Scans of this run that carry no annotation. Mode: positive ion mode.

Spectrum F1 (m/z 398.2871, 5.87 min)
- DOMINANT (> 50 %): 398.287
- MINOR (4–15 %): 296.301, 341.299, 379.305, 357.151, 287.269, 294.160, 295.192, 396.254, 155.078, 380.338, 151.077, 214.042, 353.280

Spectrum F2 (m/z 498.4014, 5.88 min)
- DOMINANT (> 50 %): 187.147, 409.310, 419.298, 498.408, 481.380, 437.318
- MAJOR (15–50 %): 413.313, 171.175, 367.297, 391.303, 496.340, 455.314, 483.317, 177.116

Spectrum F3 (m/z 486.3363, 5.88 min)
- DOMINANT (> 50 %): 486.341
- MAJOR (15–50 %): 407.341
- MINOR (4–15 %): 147.110, 346.680, 407.434, 239.147, 237.169, 333.178, 484.281, 277.213, 395.270, 270.246, 449.279, 146.099

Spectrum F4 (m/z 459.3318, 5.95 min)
- DOMINANT (> 50 %): 459.328
- MAJOR (15–50 %): 457.330
- MINOR (4–15 %): 456.337, 419.147, 191.142, 363.310, 203.783, 177.121, 319.227, 414.156, 192.144, 273.219, 309.175, 357.177

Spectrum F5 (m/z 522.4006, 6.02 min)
- DOMINANT (> 50 %): 240.233, 522.401
- MINOR (4–15 %): 478.376, 241.236, 479.374
- TRACE (≤ 4 %): 212.236, 494.413, 242.234, 372.306

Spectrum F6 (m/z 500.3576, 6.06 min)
- DOMINANT (> 50 %): 500.357
- MINOR (4–15 %): 228.122, 89.057, 421.356, 177.112
- TRACE (≤ 4 %): 148.071, 480.392, 173.160, 193.114, 101.096, 453.286, 381.121, 497.289, 266.187

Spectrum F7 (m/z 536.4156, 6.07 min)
- DOMINANT (> 50 %): 254.247
- MAJOR (15–50 %): 536.418
- MINOR (4–15 %): 255.250, 492.392
- TRACE (≤ 4 %): 493.390, 240.230, 522.396, 494.397

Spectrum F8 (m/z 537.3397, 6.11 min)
- DOMINANT (> 50 %): 537.338
- MINOR (4–15 %): 493.328, 254.253, 399.302, 518.354, 495.344, 491.311, 535.339, 95.090, 511.449
- TRACE (≤ 4 %): 413.140, 490.804, 519.351, 139.076

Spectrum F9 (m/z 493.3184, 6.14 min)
- DOMINANT (> 50 %): 493.312
- MAJOR (15–50 %): 191.127, 89.060, 373.205, 451.205, 260.231, 365.139, 384.155, 491.237, 309.235, 187.140, 273.244, 225.222, 235.147

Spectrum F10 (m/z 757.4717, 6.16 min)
- DOMINANT (> 50 %): 757.466
- TRACE (≤ 4 %): 611.325, 754.532, 358.172, 755.525, 516.373, 91.054, 309.281, 243.128, 742.351, 337.209, 182.086, 457.220, 186.108

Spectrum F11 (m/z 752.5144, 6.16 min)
- DOMINANT (> 50 %): 752.516
- MAJOR (15–50 %): 277.212, 749.504, 233.188
- MINOR (4–15 %): 392.229, 273.182, 482.332, 193.069, 211.121, 432.276, 343.239, 127.146, 369.195, 177.117

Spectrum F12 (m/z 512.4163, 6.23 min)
- DOMINANT (> 50 %): 429.322, 430.319, 512.417, 133.086
- MAJOR (15–50 %): 177.114, 496.396, 495.395, 510.330, 431.251, 229.214, 385.291, 482.124, 227.200, 227.094

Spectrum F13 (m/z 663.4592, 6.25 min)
- DOMINANT (> 50 %): 343.225
- MAJOR (15–50 %): 325.214, 344.227
- MINOR (4–15 %): 663.461, 326.215, 661.893, 365.205, 366.240, 661.398, 384.250
- TRACE (≤ 4 %): 133.091, 277.214, 327.221, 345.231

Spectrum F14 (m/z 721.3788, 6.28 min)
- DOMINANT (> 50 %): 721.377
- MINOR (4–15 %): 601.427, 641.477, 193.055
- TRACE (≤ 4 %): 89.063, 191.128, 619.425, 309.191, 719.457, 718.505, 147.080, 489.784, 345.303, 598.497

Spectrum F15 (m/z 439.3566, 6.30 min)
- DOMINANT (> 50 %): 247.197, 109.097, 165.089, 220.182, 127.145, 103.073, 387.230, 146.109, 191.179, 270.196, 340.767, 423.402, 194.162, 437.255

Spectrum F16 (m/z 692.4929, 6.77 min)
- DOMINANT (> 50 %): 692.492
- MAJOR (15–50 %): 305.252, 133.082, 379.696, 208.137, 341.239
- MINOR (4–15 %): 372.690, 297.140, 536.368, 245.154, 103.078, 115.112, 611.382, 149.097

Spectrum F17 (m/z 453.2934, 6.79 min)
- DOMINANT (> 50 %): 453.295
- MAJOR (15–50 %): 351.200, 351.702, 89.058, 133.088
- MINOR (4–15 %): 315.183, 450.722, 177.109, 210.146, 261.210, 176.101, 438.246, 215.183, 191.125

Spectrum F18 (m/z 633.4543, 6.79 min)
- DOMINANT (> 50 %): 633.452
- TRACE (≤ 4 %): 221.143, 631.427, 321.239, 235.156, 555.133, 163.106, 215.224, 87.043, 305.251, 329.193, 630.904, 248.159, 351.255

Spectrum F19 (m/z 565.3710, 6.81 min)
- DOMINANT (> 50 %): 565.369
- MINOR (4–15 %): 562.862, 562.367, 563.364, 229.215, 133.082, 425.218
- TRACE (≤ 4 %): 562.415, 147.108, 307.913, 209.157, 237.078, 134.106, 287.256

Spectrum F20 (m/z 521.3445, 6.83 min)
- DOMINANT (> 50 %): 521.346
- MAJOR (15–50 %): 518.337, 518.844
- MINOR (4–15 %): 519.341, 219.162, 205.145, 177.109, 240.108, 145.123, 210.121, 340.069, 120.063, 343.224, 125.141

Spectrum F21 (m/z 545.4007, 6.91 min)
- DOMINANT (> 50 %): 545.399
- TRACE (≤ 4 %): 161.109, 207.156, 437.232, 283.103, 209.096, 210.149, 123.089, 101.057, 543.390, 103.081, 237.153, 313.150, 474.165

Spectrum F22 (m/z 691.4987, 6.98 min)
- DOMINANT (> 50 %): 691.496
- TRACE (≤ 4 %): 689.431, 687.943, 87.048, 346.145, 591.407, 229.218, 550.350, 687.018, 150.082, 267.105, 373.200, 128.152, 662.801

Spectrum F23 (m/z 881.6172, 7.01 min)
- DOMINANT (> 50 %): 881.619
- TRACE (≤ 4 %): 877.659, 879.596, 228.126, 89.061, 878.536, 879.546, 879.667, 576.335, 607.286, 682.354, 147.102, 404.988, 789.889

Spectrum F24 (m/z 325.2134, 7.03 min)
- DOMINANT (> 50 %): 325.210, 307.277, 283.137, 95.084, 107.085, 103.075, 258.116, 319.133, 303.272, 323.285, 127.153, 189.126
- MAJOR (15–50 %): 212.864, 197.149

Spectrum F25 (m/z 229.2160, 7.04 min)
- DOMINANT (> 50 %): 229.213, 173.160
- MAJOR (15–50 %): 188.129, 211.209, 145.954

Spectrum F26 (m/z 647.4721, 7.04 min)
- DOMINANT (> 50 %): 647.469
- TRACE (≤ 4 %): 644.530, 259.095, 232.131, 515.255, 241.149, 269.717, 603.394, 351.237, 435.248, 452.228, 161.118, 537.858, 117.073

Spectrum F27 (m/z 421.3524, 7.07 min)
- DOMINANT (> 50 %): 421.347
- MAJOR (15–50 %): 129.091, 286.156, 202.169, 239.144, 133.088, 301.276, 234.017, 347.274, 127.149, 125.140, 171.176, 377.336, 379.011

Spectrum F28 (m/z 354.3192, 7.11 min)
- DOMINANT (> 50 %): 354.320, 331.304
- MAJOR (15–50 %): 113.079, 313.292, 332.314, 101.040, 295.284
- MINOR (4–15 %): 333.313, 103.057, 338.336, 226.101, 98.068, 228.112, 249.251

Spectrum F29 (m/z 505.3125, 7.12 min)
- DOMINANT (> 50 %): 505.317
- MAJOR (15–50 %): 503.335, 133.085
- MINOR (4–15 %): 219.158, 131.119, 319.242, 265.167, 445.365, 502.372, 103.074, 124.082, 502.345
- TRACE (≤ 4 %): 258.183, 287.267

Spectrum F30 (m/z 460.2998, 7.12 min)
- DOMINANT (> 50 %): 460.302
- MAJOR (15–50 %): 133.087, 457.294, 352.211, 207.046, 145.078, 177.166, 228.126, 206.822, 458.353, 457.359, 411.146, 310.881, 425.371

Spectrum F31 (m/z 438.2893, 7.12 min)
- DOMINANT (> 50 %): 438.290
- MAJOR (15–50 %): 191.178, 89.058, 177.111, 329.190, 205.194, 435.784, 107.974, 221.169
- MINOR (4–15 %): 363.284, 340.293, 127.046, 232.133, 133.086

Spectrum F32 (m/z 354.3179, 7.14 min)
- DOMINANT (> 50 %): 331.302, 354.319
- MAJOR (15–50 %): 349.310, 332.301, 117.081, 251.277, 338.340, 147.118, 78.006, 115.061, 321.323, 101.044, 201.167, 331.341

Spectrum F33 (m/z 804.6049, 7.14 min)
- DOMINANT (> 50 %): 804.607
- MINOR (4–15 %): 177.112, 133.084, 591.361, 89.067, 547.329, 802.491, 193.058, 640.441, 802.597, 353.225
- TRACE (≤ 4 %): 118.113, 592.364, 801.429

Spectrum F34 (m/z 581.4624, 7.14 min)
- DOMINANT (> 50 %): 501.378
- MAJOR (15–50 %): 502.381, 287.261, 495.321, 229.220, 257.261, 451.227, 393.299, 223.157, 499.286, 149.061, 89.063, 220.169
- MINOR (4–15 %): 282.145

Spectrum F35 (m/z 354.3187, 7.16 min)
- DOMINANT (> 50 %): 354.317, 331.300
- MAJOR (15–50 %): 101.041, 313.293
- MINOR (4–15 %): 332.303, 98.053, 113.081, 176.989, 149.100, 193.193, 312.337, 338.336, 186.942, 333.302

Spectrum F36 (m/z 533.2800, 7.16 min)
- DOMINANT (> 50 %): 533.283, 433.154
- MAJOR (15–50 %): 531.386, 145.123, 175.134, 291.232
- MINOR (4–15 %): 147.104, 499.022, 117.097, 108.084, 409.301, 204.152, 205.146, 296.251

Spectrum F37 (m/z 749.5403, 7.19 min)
- DOMINANT (> 50 %): 749.538
- TRACE (≤ 4 %): 747.478, 746.587, 747.745, 745.607, 87.044, 632.353, 133.087, 175.133, 175.100, 303.198, 651.205, 616.451, 267.138

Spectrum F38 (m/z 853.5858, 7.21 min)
- DOMINANT (> 50 %): 853.583
- MINOR (4–15 %): 807.995, 851.552, 850.047
- TRACE (≤ 4 %): 716.754, 521.353, 491.274, 345.213, 793.568, 817.555, 350.018, 227.921, 677.489, 736.397

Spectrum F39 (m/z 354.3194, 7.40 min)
- DOMINANT (> 50 %): 354.321, 331.304
- MAJOR (15–50 %): 313.290, 332.307
- MINOR (4–15 %): 295.286, 334.209, 85.098, 252.162, 148.092, 129.073, 314.296, 282.133, 226.100, 139.096

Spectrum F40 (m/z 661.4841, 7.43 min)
- DOMINANT (> 50 %): 661.483
- MINOR (4–15 %): 353.281, 354.288, 659.464, 394.314, 318.299
- TRACE (≤ 4 %): 268.140, 387.235, 588.301, 651.395, 167.117, 168.124, 585.299, 659.515

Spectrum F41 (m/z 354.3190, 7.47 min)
- DOMINANT (> 50 %): 354.319, 331.301
- MAJOR (15–50 %): 313.291, 332.310, 99.061
- MINOR (4–15 %): 295.285, 75.027, 77.005, 131.085, 183.163, 181.025, 206.140, 217.039, 228.121

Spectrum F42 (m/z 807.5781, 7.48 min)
- DOMINANT (> 50 %): 807.579
- TRACE (≤ 4 %): 805.005, 805.551, 804.629, 104.044, 783.007, 621.422, 506.195, 731.792, 462.688, 229.216, 427.287, 543.379, 803.643

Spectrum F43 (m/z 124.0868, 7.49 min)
- DOMINANT (> 50 %): 124.088
- MINOR (4–15 %): 113.961, 116.981

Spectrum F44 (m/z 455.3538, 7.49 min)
- DOMINANT (> 50 %): 437.342, 203.177, 438.350, 109.102, 445.342, 329.225, 409.349, 174.127, 178.129, 351.193, 422.353, 191.178, 250.163
- MAJOR (15–50 %): 143.105

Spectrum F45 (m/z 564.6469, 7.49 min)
- DOMINANT (> 50 %): 564.645
- MINOR (4–15 %): 561.872, 147.100, 561.382, 230.216, 399.325, 562.471, 191.182, 199.174, 229.217, 323.210, 562.374, 145.090, 205.156

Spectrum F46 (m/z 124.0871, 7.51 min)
- DOMINANT (> 50 %): 124.087
- MINOR (4–15 %): 124.036

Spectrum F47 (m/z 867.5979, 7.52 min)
- DOMINANT (> 50 %): 867.599
- MINOR (4–15 %): 864.664, 865.594, 667.562, 575.370, 833.098, 763.447, 513.836, 722.964, 450.367, 865.535, 532.287, 627.403, 827.544

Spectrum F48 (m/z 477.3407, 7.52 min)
- DOMINANT (> 50 %): 477.335
- MAJOR (15–50 %): 242.859, 279.197, 443.396, 319.167, 232.183, 191.126, 226.159, 199.093, 325.328, 461.396, 475.335, 475.430, 273.238

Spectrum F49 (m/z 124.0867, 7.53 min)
- DOMINANT (> 50 %): 124.087
- MINOR (4–15 %): 113.963

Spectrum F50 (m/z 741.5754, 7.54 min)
- DOMINANT (> 50 %): 741.574, 131.106, 185.192, 171.175
- MAJOR (15–50 %): 738.967, 229.215, 286.082, 242.846, 287.257, 738.464, 115.079, 331.155, 215.195, 301.283

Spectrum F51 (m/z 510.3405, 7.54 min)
- DOMINANT (> 50 %): 510.341, 427.341
- MAJOR (15–50 %): 295.116, 133.088, 103.080, 476.269, 428.337, 228.204, 298.183, 317.306, 123.116, 413.121, 173.149
- MINOR (4–15 %): 354.259

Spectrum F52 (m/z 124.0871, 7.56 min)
- DOMINANT (> 50 %): 124.086
- MINOR (4–15 %): 124.117, 123.114, 123.094, 124.038

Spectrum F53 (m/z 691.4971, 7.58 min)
- DOMINANT (> 50 %): 691.493
- TRACE (≤ 4 %): 689.481, 373.911, 177.108, 367.110, 313.289, 217.140, 493.340, 323.227, 660.512, 228.134, 147.096, 227.195, 344.246

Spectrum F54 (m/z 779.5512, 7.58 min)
- DOMINANT (> 50 %): 779.544
- MAJOR (15–50 %): 693.990, 777.521
- MINOR (4–15 %): 705.254, 719.521, 133.086, 159.064, 200.101, 718.324, 273.922, 724.466, 367.269, 423.312, 621.376

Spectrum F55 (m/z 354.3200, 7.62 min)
- DOMINANT (> 50 %): 354.318, 331.302
- MINOR (4–15 %): 332.309, 113.080, 313.291, 333.303, 97.048, 111.116, 129.081, 314.296, 295.292, 77.011, 75.028, 107.088

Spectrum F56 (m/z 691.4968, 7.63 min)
- DOMINANT (> 50 %): 691.498
- MINOR (4–15 %): 228.123, 689.465
- TRACE (≤ 4 %): 573.297, 672.377, 577.349, 434.344, 129.089, 539.373, 131.073, 247.194, 347.199, 487.339, 257.138

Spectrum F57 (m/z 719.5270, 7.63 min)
- DOMINANT (> 50 %): 719.525
- MINOR (4–15 %): 716.463
- TRACE (≤ 4 %): 205.144, 323.221, 717.520, 229.214, 213.886, 703.001, 716.906, 717.481, 330.247, 207.163, 355.204, 587.845

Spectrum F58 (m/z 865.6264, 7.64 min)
- DOMINANT (> 50 %): 865.622
- MINOR (4–15 %): 863.575
- TRACE (≤ 4 %): 862.646, 321.172, 863.679, 258.977, 577.378, 296.254, 357.231, 777.522, 538.191, 697.400, 206.913, 532.333

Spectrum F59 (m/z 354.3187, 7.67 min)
- DOMINANT (> 50 %): 354.320, 331.303
- MAJOR (15–50 %): 332.309, 313.292
- MINOR (4–15 %): 113.079, 333.301, 147.085, 97.100, 149.083, 95.019, 270.222, 77.003, 310.308, 99.062

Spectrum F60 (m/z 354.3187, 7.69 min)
- DOMINANT (> 50 %): 354.321, 331.303
- MAJOR (15–50 %): 313.296
- MINOR (4–15 %): 332.311, 295.288, 111.062, 101.042, 99.062, 133.086, 89.042, 336.171, 97.049, 117.069, 113.073

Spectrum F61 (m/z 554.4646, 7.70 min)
- DOMINANT (> 50 %): 371.099, 554.469, 355.072, 223.062, 281.049, 373.110, 372.102, 537.427
- MAJOR (15–50 %): 297.084, 133.085, 267.993, 285.009, 207.037, 538.432

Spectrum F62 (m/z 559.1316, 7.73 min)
- DOMINANT (> 50 %): 559.129
- MAJOR (15–50 %): 101.058
- MINOR (4–15 %): 555.856, 223.094, 557.337, 144.045, 259.080, 137.102, 302.214, 232.040, 556.361, 123.117, 449.287, 365.264

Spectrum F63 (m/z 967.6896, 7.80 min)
- DOMINANT (> 50 %): 967.686
- MINOR (4–15 %): 935.740, 239.187, 479.204, 923.026, 903.273, 671.450, 749.534
- TRACE (≤ 4 %): 376.244, 602.234, 965.691, 889.658, 171.102, 678.970

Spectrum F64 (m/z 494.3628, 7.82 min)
- DOMINANT (> 50 %): 99.078, 117.091, 175.135, 157.122
- MAJOR (15–50 %): 229.226, 373.913, 85.098, 158.127, 233.182, 87.077, 232.153, 425.329, 229.150, 348.801

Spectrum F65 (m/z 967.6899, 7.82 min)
- DOMINANT (> 50 %): 967.691
- MINOR (4–15 %): 951.467, 612.369, 731.581, 920.450, 258.253, 612.449, 492.360, 752.712, 916.467, 345.171, 909.831, 299.228, 323.138

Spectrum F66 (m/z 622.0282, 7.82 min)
- DOMINANT (> 50 %): 622.031
- MAJOR (15–50 %): 117.091
- MINOR (4–15 %): 175.132, 351.956, 349.258, 108.093, 497.322, 558.006, 247.932, 229.922, 299.195, 540.019, 157.029, 544.066

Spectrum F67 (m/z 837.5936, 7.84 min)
- DOMINANT (> 50 %): 837.589
- MINOR (4–15 %): 835.581, 758.143, 535.334, 833.629, 637.319, 604.898, 635.964, 673.316, 568.386, 828.072, 247.016, 524.168, 578.820

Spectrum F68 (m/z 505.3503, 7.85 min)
- DOMINANT (> 50 %): 99.081, 157.126, 133.095, 503.332, 175.136, 131.115, 271.267, 177.118
- MAJOR (15–50 %): 162.910, 503.140, 485.270, 87.079, 332.206, 269.132

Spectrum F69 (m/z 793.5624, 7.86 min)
- DOMINANT (> 50 %): 793.569
- MINOR (4–15 %): 791.536, 297.305, 345.212, 125.093, 96.924, 161.114, 491.286
- TRACE (≤ 4 %): 227.197, 335.998, 419.906, 569.388, 243.196, 251.184

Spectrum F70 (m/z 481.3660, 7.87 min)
- DOMINANT (> 50 %): 481.372
- MAJOR (15–50 %): 157.086, 443.341, 419.362, 281.053, 479.349, 225.196, 322.955, 422.754, 479.402, 434.933, 373.205, 243.937, 355.071

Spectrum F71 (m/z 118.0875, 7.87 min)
- DOMINANT (> 50 %): 118.087
- MINOR (4–15 %): 113.962

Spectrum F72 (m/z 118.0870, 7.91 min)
- DOMINANT (> 50 %): 118.085
- MAJOR (15–50 %): 91.056

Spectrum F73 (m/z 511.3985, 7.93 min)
- DOMINANT (> 50 %): 261.223
- MAJOR (15–50 %): 193.122, 319.262, 117.095, 511.405, 261.805, 499.318, 164.118, 219.980, 123.090, 350.282, 469.371, 127.148, 377.310

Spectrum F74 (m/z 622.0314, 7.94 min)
- DOMINANT (> 50 %): 622.030, 619.421
- MAJOR (15–50 %): 619.921, 620.426
- MINOR (4–15 %): 618.469, 619.480, 115.075, 263.185, 514.973, 455.986, 147.104, 561.351, 477.992, 208.893

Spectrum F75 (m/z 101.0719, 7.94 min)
- DOMINANT (> 50 %): 101.073
- MAJOR (15–50 %): 100.117

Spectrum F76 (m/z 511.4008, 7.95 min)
- DOMINANT (> 50 %): 261.221, 511.396
- MAJOR (15–50 %): 127.146, 315.229, 319.259, 262.220, 121.069, 166.168, 336.002, 315.164, 301.220, 363.998, 177.130, 118.076

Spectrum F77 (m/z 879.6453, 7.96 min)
- DOMINANT (> 50 %): 879.637
- MINOR (4–15 %): 115.068, 525.001, 213.055, 432.702, 353.282, 534.324, 233.150, 427.850, 333.221, 235.019, 849.032, 833.572, 769.475

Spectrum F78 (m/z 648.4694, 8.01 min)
- DOMINANT (> 50 %): 175.133, 233.173, 117.091
- MAJOR (15–50 %): 645.457, 646.467, 291.223, 115.074, 177.111, 401.100, 236.196, 145.120, 484.786, 89.059, 147.103

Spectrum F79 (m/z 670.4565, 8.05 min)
- DOMINANT (> 50 %): 670.459
- MAJOR (15–50 %): 291.219, 667.973, 389.252
- MINOR (4–15 %): 229.214, 604.364, 382.243, 277.188, 622.443, 170.090, 212.136, 305.172, 215.144, 668.481

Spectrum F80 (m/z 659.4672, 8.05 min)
- DOMINANT (> 50 %): 117.089, 233.179
- MAJOR (15–50 %): 656.447, 291.216, 305.154, 389.254, 657.493, 656.529, 101.061, 561.375, 133.087, 448.316, 556.353, 331.208

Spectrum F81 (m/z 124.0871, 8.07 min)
- DOMINANT (> 50 %): 124.087
- TRACE (≤ 4 %): 115.967

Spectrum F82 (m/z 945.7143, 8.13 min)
- DOMINANT (> 50 %): 173.155, 231.197
- MAJOR (15–50 %): 174.159, 115.113, 232.197, 289.236, 730.966, 159.133
- MINOR (4–15 %): 242.014, 456.120, 521.398, 405.337, 261.177, 802.469

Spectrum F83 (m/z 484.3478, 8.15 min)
- DOMINANT (> 50 %): 173.156
- MAJOR (15–50 %): 115.113, 429.275, 481.343, 117.089, 400.790, 231.204, 441.308, 402.162, 368.710, 81.034, 208.033, 316.779, 257.007

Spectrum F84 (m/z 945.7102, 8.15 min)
- DOMINANT (> 50 %): 173.155
- MAJOR (15–50 %): 115.111, 159.140, 231.196, 289.231, 214.193
- MINOR (4–15 %): 232.197, 305.238, 612.413, 941.600, 807.610, 469.276, 519.890, 755.557

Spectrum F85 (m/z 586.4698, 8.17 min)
- DOMINANT (> 50 %): 261.221
- MAJOR (15–50 %): 569.447, 135.081, 85.064, 144.114, 584.883, 339.219, 319.258, 189.146, 152.967, 262.223, 542.058, 215.147, 311.265

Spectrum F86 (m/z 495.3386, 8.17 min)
- DOMINANT (> 50 %): 495.344
- MAJOR (15–50 %): 97.099, 475.402, 378.914, 430.952, 190.904, 173.152
- MINOR (4–15 %): 240.114, 233.829, 286.835, 359.819, 462.895, 363.853
- TRACE (≤ 4 %): 395.217

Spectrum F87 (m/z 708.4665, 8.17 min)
- DOMINANT (> 50 %): 708.460
- MAJOR (15–50 %): 706.965, 377.208, 705.996, 173.022, 320.186, 185.191, 325.209, 303.173, 358.785, 389.248
- MINOR (4–15 %): 334.015, 620.351, 233.182

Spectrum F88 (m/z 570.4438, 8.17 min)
- DOMINANT (> 50 %): 261.223
- MAJOR (15–50 %): 319.263, 262.225, 163.113, 175.135, 127.151, 568.411, 568.898, 377.302, 175.108
- MINOR (4–15 %): 270.886, 570.442, 157.121, 568.376

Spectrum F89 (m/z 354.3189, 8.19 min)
- DOMINANT (> 50 %): 354.318, 331.305
- MAJOR (15–50 %): 313.293, 332.306
- MINOR (4–15 %): 101.043, 333.303, 336.306, 113.079, 295.283
- TRACE (≤ 4 %): 314.297, 131.088, 142.070, 149.098, 103.057

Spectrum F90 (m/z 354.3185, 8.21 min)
- DOMINANT (> 50 %): 354.318, 331.304
- MAJOR (15–50 %): 313.293
- MINOR (4–15 %): 332.308, 99.062, 314.296, 290.890, 333.307, 295.282, 336.306, 97.101, 131.091
- TRACE (≤ 4 %): 251.272, 103.058

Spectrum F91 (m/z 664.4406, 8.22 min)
- DOMINANT (> 50 %): 664.446
- MAJOR (15–50 %): 662.438, 179.116, 643.589, 352.285, 349.981, 662.492, 177.117, 115.078, 89.061, 644.044, 140.068, 116.081, 161.115

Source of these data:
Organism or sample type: Homo sapiens
Instrument: maXis
Preparation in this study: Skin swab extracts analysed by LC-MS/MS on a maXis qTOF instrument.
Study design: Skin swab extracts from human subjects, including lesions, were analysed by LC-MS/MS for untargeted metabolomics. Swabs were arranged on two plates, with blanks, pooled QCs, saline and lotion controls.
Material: skin swab extract
Project: skin swabs
Accession: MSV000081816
